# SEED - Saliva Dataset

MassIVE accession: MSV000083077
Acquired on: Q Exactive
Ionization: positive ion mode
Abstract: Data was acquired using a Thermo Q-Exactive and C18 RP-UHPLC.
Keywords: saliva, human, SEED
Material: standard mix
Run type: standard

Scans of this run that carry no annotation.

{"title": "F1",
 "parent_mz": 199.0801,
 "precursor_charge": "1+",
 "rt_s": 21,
 "msms": [[74.097, 100], [84.960, 12], [86.119, 5], [95.022, 11], [100.076, 24], [106.992, 7], [124.048, 8], [125.002, 20], [128.951, 32], [130.031, 5], [138.027, 89], [146.079, 5], [146.961, 22], [158.003, 6], [168.974, 6], [174.986, 6], [176.981, 9], [184.969, 7], [186.023, 10], [199.080, 38]]}

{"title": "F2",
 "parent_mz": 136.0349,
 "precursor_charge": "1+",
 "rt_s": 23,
 "msms": [[53.940, 3], [73.086, 2], [73.979, 2], [81.070, 2], [84.960, 5], [91.054, 5], [92.090, 2], [95.050, 2], [97.008, 14], [99.003, 17], [102.971, 2], [110.854, 3], [113.019, 35], [122.019, 100], [126.955, 5], [136.035, 31]]}

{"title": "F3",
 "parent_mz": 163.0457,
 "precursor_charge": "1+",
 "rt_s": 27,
 "msms": [[55.935, 3], [56.965, 3], [80.945, 3], [84.960, 100], [95.049, 2], [102.970, 31], [105.034, 34], [113.964, 2], [116.002, 2], [116.966, 17], [116.997, 3], [118.968, 2], [119.976, 2], [120.981, 14], [122.019, 2], [128.951, 4], [134.012, 4], [135.008, 7], [138.033, 3], [139.982, 43], [140.030, 33], [146.961, 7], [163.046, 12]]}

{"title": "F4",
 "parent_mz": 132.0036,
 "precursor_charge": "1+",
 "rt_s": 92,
 "msms": [[56.965, 6], [60.045, 3], [71.930, 12], [72.081, 3], [72.937, 100], [79.018, 5], [84.960, 3], [86.096, 46], [88.004, 3], [88.023, 19], [89.940, 8], [90.903, 6], [90.948, 62], [97.008, 13], [97.029, 9], [99.003, 43], [107.950, 9], [108.958, 20], [113.964, 73], [122.019, 91], [125.961, 21]]}

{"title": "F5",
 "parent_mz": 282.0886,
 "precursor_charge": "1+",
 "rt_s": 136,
 "msms": [[92.049, 16], [108.044, 33], [109.048, 7], [110.060, 5], [122.071, 5], [124.087, 67], [125.091, 13], [157.014, 5], [158.007, 47], [159.010, 4], [204.044, 5], [205.047, 9], [206.039, 100], [207.043, 13], [213.113, 7], [214.116, 2], [282.090, 19]]}

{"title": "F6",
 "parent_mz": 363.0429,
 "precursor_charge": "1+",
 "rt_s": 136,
 "msms": [[121.906, 6], [165.818, 7], [184.099, 8], [208.039, 23], [211.024, 6], [226.051, 8], [335.047, 24], [353.059, 100], [363.044, 50]]}

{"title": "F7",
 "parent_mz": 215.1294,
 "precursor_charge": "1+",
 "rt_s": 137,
 "msms": [[84.959, 1], [100.945, 1], [102.050, 1], [157.026, 17], [176.939, 5], [213.114, 5], [215.129, 100]]}

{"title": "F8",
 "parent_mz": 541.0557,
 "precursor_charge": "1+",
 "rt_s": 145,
 "msms": [[92.049, 8], [108.044, 17], [116.027, 5], [156.011, 100], [157.015, 4], [271.031, 50], [272.035, 2]]}

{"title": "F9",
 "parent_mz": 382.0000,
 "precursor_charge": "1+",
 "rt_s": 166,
 "msms": [[108.044, 4], [340.977, 14], [350.162, 8], [358.989, 100], [359.991, 5], [376.997, 32]]}

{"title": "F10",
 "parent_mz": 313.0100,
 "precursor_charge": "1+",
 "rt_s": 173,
 "msms": [[65.039, 9], [93.034, 16], [108.044, 9], [120.044, 24], [130.017, 14], [136.039, 25], [138.055, 10], [148.051, 30], [184.006, 100], [185.009, 3], [247.037, 2], [248.901, 3]]}

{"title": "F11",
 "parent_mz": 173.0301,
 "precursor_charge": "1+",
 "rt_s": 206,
 "msms": [[90.903, 3], [99.003, 10], [107.950, 3], [122.019, 65], [125.961, 5], [130.966, 6], [132.004, 16], [148.977, 19], [149.940, 8], [150.014, 100]]}

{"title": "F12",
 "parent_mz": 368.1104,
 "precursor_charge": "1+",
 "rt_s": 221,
 "msms": [[350.100, 54], [351.103, 6], [368.111, 100]]}

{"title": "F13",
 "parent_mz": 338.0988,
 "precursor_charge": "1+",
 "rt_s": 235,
 "msms": [[101.875, 5], [207.880, 6], [214.850, 5], [320.088, 11], [338.100, 100]]}

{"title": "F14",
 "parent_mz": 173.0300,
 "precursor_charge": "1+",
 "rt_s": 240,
 "msms": [[99.003, 12], [107.950, 4], [122.019, 61], [130.966, 5], [132.003, 14], [148.977, 13], [149.940, 9], [150.014, 100]]}

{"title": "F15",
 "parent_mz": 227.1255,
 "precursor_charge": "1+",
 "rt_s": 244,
 "msms": [[77.899, 4], [84.960, 70], [90.976, 21], [97.991, 4], [102.970, 11], [128.951, 6], [143.997, 29], [146.962, 6], [161.970, 5], [162.007, 86], [162.915, 5], [163.003, 22], [163.940, 26], [180.018, 9], [181.950, 8], [227.125, 100]]}

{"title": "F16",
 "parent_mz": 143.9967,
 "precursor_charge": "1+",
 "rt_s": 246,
 "msms": [[56.965, 15], [70.013, 12], [79.018, 100], [81.014, 2], [84.960, 85], [88.023, 79], [97.007, 5], [97.028, 4], [102.970, 23], [120.023, 6], [120.981, 16], [121.966, 8], [122.019, 38], [134.012, 4], [138.991, 3], [143.997, 2]]}

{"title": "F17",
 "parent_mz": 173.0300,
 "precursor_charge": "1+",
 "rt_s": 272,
 "msms": [[90.903, 5], [99.003, 12], [122.019, 56], [125.961, 4], [130.966, 4], [131.930, 4], [132.003, 13], [148.977, 9], [149.940, 14], [150.014, 100], [173.030, 4]]}

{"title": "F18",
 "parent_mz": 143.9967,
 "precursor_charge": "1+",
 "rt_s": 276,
 "msms": [[56.965, 17], [62.929, 4], [70.013, 10], [79.018, 100], [81.014, 3], [84.960, 62], [88.023, 78], [90.020, 2], [97.008, 3], [97.028, 5], [102.970, 17], [120.023, 4], [120.981, 10], [121.966, 26], [122.019, 31], [134.013, 3]]}

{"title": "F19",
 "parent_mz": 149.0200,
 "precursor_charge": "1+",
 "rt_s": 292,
 "msms": [[51.941, 3], [67.935, 27], [88.953, 3], [99.003, 14], [105.034, 55], [106.037, 3], [106.920, 3], [118.113, 3], [121.028, 20], [122.019, 59], [124.015, 4], [124.968, 6], [125.961, 4], [126.972, 24], [132.003, 7], [138.034, 5], [140.030, 7], [140.951, 15], [144.983, 15], [146.975, 4], [149.023, 100]]}

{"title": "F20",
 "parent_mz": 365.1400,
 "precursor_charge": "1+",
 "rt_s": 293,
 "msms": [[99.018, 5], [107.981, 6], [323.108, 100], [324.111, 15], [365.136, 37]]}

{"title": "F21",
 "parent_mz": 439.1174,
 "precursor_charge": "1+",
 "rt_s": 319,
 "msms": [[298.074, 5], [316.085, 37], [317.089, 3], [328.084, 5], [334.096, 13], [346.096, 5], [360.076, 4], [370.060, 9], [388.072, 3], [398.091, 100], [399.094, 11], [416.102, 38], [417.106, 3]]}

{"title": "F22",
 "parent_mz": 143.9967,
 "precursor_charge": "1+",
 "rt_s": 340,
 "msms": [[56.965, 14], [62.929, 7], [70.013, 11], [79.018, 100], [81.014, 2], [84.960, 25], [88.023, 72], [90.020, 2], [97.028, 5], [102.970, 8], [103.955, 4], [120.981, 4], [121.966, 48], [122.019, 14]]}

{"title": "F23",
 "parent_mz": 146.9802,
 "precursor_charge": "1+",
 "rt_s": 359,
 "msms": [[64.928, 18], [105.954, 6], [123.964, 100], [124.015, 23], [142.025, 4], [146.980, 4]]}

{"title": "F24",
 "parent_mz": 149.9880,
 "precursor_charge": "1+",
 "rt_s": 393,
 "msms": [[67.935, 42], [79.018, 4], [86.006, 8], [86.026, 6], [87.004, 100], [91.054, 5], [95.031, 6], [96.009, 19], [98.014, 9], [100.024, 5], [105.003, 4], [105.027, 5], [105.033, 40], [106.037, 5], [109.076, 7], [110.084, 6], [113.964, 23], [121.029, 6], [122.019, 7], [126.972, 35], [127.972, 4], [128.019, 18], [131.974, 15], [133.076, 4], [134.071, 5], [140.951, 20], [144.983, 31], [146.974, 15]]}

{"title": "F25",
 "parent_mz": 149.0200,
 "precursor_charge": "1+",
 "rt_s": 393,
 "msms": [[65.039, 4], [67.935, 23], [86.007, 7], [105.033, 62], [105.124, 3], [106.142, 3], [108.082, 3], [110.921, 4], [121.028, 25], [122.019, 17], [126.972, 30], [140.951, 13], [144.983, 20], [149.023, 100]]}

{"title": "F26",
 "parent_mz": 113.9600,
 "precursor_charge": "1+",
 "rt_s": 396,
 "msms": [[68.050, 4], [71.029, 100], [72.937, 17], [80.035, 28], [90.001, 17], [90.020, 2], [90.948, 11], [91.001, 13], [99.006, 16], [100.006, 8], [100.024, 5], [108.011, 3], [108.958, 3], [113.964, 4]]}

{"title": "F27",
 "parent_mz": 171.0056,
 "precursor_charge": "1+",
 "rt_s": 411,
 "msms": [[89.071, 3], [90.903, 18], [99.003, 11], [102.948, 5], [111.081, 2], [114.985, 2], [119.108, 3], [122.019, 64], [125.962, 3], [131.930, 14], [132.004, 12], [143.975, 3], [146.985, 3], [148.944, 3], [148.977, 10], [149.940, 54], [150.014, 100], [155.975, 4], [167.951, 3]]}

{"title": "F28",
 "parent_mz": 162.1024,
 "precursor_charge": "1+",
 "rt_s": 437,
 "msms": [[51.931, 4], [72.937, 9], [100.024, 21], [105.033, 100], [113.964, 51], [118.035, 7], [119.975, 6], [131.974, 33], [140.030, 7], [140.972, 7], [162.103, 59]]}

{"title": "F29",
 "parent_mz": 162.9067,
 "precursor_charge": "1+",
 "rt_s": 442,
 "msms": [[53.961, 4], [57.070, 5], [84.960, 7], [105.033, 100], [113.964, 11], [117.848, 5], [122.071, 8], [131.974, 5], [140.030, 7], [158.958, 5]]}

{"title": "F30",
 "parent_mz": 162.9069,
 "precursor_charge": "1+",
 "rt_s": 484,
 "msms": [[72.937, 7], [105.033, 100], [113.963, 29], [116.972, 7], [117.979, 7], [118.911, 5], [119.975, 8], [121.957, 10], [122.071, 10], [128.077, 7], [131.974, 11], [140.082, 8]]}

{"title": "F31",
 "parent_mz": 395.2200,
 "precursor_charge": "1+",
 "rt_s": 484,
 "msms": [[115.964, 6], [116.972, 36], [116.984, 23], [131.000, 20], [145.016, 9], [157.015, 7], [158.995, 9], [167.035, 7], [170.994, 8], [173.011, 53], [174.990, 58], [177.006, 27], [181.050, 6], [185.012, 15], [187.026, 8], [189.006, 70], [191.022, 8], [195.068, 9], [199.026, 5], [203.022, 12], [209.084, 8], [313.166, 36], [331.177, 100], [349.189, 73], [350.310, 6], [367.199, 12]]}

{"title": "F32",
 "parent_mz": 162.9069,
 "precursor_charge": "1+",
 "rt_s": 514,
 "msms": [[60.924, 4], [61.036, 5], [70.954, 5], [72.949, 5], [73.947, 5], [97.135, 7], [105.034, 100], [113.963, 8], [122.072, 18], [122.084, 6], [123.078, 6], [131.974, 7], [136.087, 9], [140.084, 6]]}

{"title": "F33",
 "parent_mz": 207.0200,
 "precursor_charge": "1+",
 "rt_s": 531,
 "msms": [[115.964, 100], [116.972, 8], [124.087, 3], [133.975, 45], [148.087, 6], [156.991, 6], [165.113, 14], [165.991, 8], [166.097, 4], [184.002, 13], [190.098, 4]]}

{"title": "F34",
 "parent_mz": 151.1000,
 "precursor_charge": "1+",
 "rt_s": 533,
 "msms": [[68.050, 2], [69.045, 3], [78.999, 7], [83.061, 2], [87.004, 16], [88.004, 100], [97.010, 79], [106.015, 5], [109.076, 7], [110.072, 8], [110.084, 3], [111.020, 31], [111.079, 4], [113.964, 4], [115.964, 18], [116.972, 4], [123.092, 2], [124.087, 4], [131.974, 3], [133.076, 3], [133.975, 13], [134.071, 6], [138.980, 10], [151.098, 8]]}

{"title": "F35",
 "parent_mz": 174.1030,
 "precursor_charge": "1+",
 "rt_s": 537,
 "msms": [[63.068, 5], [94.900, 11], [134.071, 25], [135.067, 8], [135.091, 9], [135.927, 27], [148.087, 9], [153.937, 100], [158.072, 6], [159.067, 8], [160.087, 7], [171.947, 6]]}

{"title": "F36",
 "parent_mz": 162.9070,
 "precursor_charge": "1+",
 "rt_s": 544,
 "msms": [[72.937, 14], [94.065, 15], [105.034, 100], [113.964, 51], [121.077, 20], [122.071, 82], [122.084, 25], [123.079, 48], [131.974, 22], [135.092, 23], [136.087, 71], [140.081, 20], [146.071, 17]]}

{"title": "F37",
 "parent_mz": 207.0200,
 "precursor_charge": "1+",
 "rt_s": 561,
 "msms": [[58.066, 3], [82.099, 3], [83.061, 8], [115.964, 100], [116.971, 4], [124.087, 5], [133.975, 46], [148.087, 8], [149.072, 4], [156.991, 13], [165.113, 49], [166.098, 12], [184.002, 15], [190.097, 12]]}

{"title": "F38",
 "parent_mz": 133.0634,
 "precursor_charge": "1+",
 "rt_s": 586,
 "msms": [[50.954, 4], [64.928, 8], [65.026, 6], [86.096, 5], [88.004, 9], [89.002, 100], [90.001, 24], [92.037, 9], [98.007, 95], [99.006, 9], [100.014, 5], [106.052, 7], [112.018, 6], [117.959, 20], [133.063, 40]]}

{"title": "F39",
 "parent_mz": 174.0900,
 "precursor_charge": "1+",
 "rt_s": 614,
 "msms": [[52.019, 4], [65.026, 30], [72.987, 6], [79.922, 4], [91.029, 9], [92.037, 100], [93.045, 5], [109.147, 5], [111.055, 8], [132.056, 20], [133.064, 88], [134.071, 11], [147.079, 6], [149.194, 6], [166.032, 4], [174.090, 59]]}

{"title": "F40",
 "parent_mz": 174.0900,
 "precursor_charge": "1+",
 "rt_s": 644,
 "msms": [[52.981, 5], [65.026, 37], [81.021, 7], [91.029, 20], [92.037, 82], [94.052, 12], [111.055, 8], [132.056, 28], [133.064, 100], [134.032, 6], [134.071, 30], [174.090, 96]]}

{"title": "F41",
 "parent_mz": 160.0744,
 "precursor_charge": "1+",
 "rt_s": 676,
 "msms": [[67.029, 3], [68.050, 19], [79.029, 42], [80.037, 79], [81.045, 3], [82.052, 3], [93.045, 24], [107.061, 3], [111.055, 2], [120.056, 100], [121.064, 48], [133.063, 10], [134.071, 9], [137.058, 2], [138.066, 22], [139.072, 2], [160.074, 13]]}

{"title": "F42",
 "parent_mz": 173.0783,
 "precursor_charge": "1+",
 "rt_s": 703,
 "msms": [[53.895, 1], [59.061, 2], [113.071, 1], [119.050, 1], [130.061, 1], [173.079, 100]]}

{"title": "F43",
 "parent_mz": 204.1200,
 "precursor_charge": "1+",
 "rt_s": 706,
 "msms": [[95.060, 4], [113.964, 40], [121.076, 4], [121.966, 4], [122.071, 100], [122.096, 4], [131.974, 24], [138.055, 11], [145.076, 7], [146.071, 16], [147.092, 4], [154.990, 4], [159.092, 9], [161.107, 4], [162.103, 34], [162.907, 39], [163.086, 10], [163.098, 51], [163.122, 5], [164.081, 10], [164.094, 8], [164.118, 4], [186.103, 11], [187.084, 4], [187.099, 31], [187.123, 4], [188.082, 9], [188.118, 4]]}

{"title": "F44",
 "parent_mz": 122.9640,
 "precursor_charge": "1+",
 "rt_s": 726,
 "msms": [[56.965, 32], [70.013, 16], [79.018, 100], [88.023, 38]]}

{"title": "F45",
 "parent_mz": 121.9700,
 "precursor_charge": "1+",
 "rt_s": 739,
 "msms": [[56.965, 29], [62.929, 7], [70.013, 11], [79.018, 100], [88.023, 73], [97.008, 2], [97.028, 5], [121.966, 12]]}
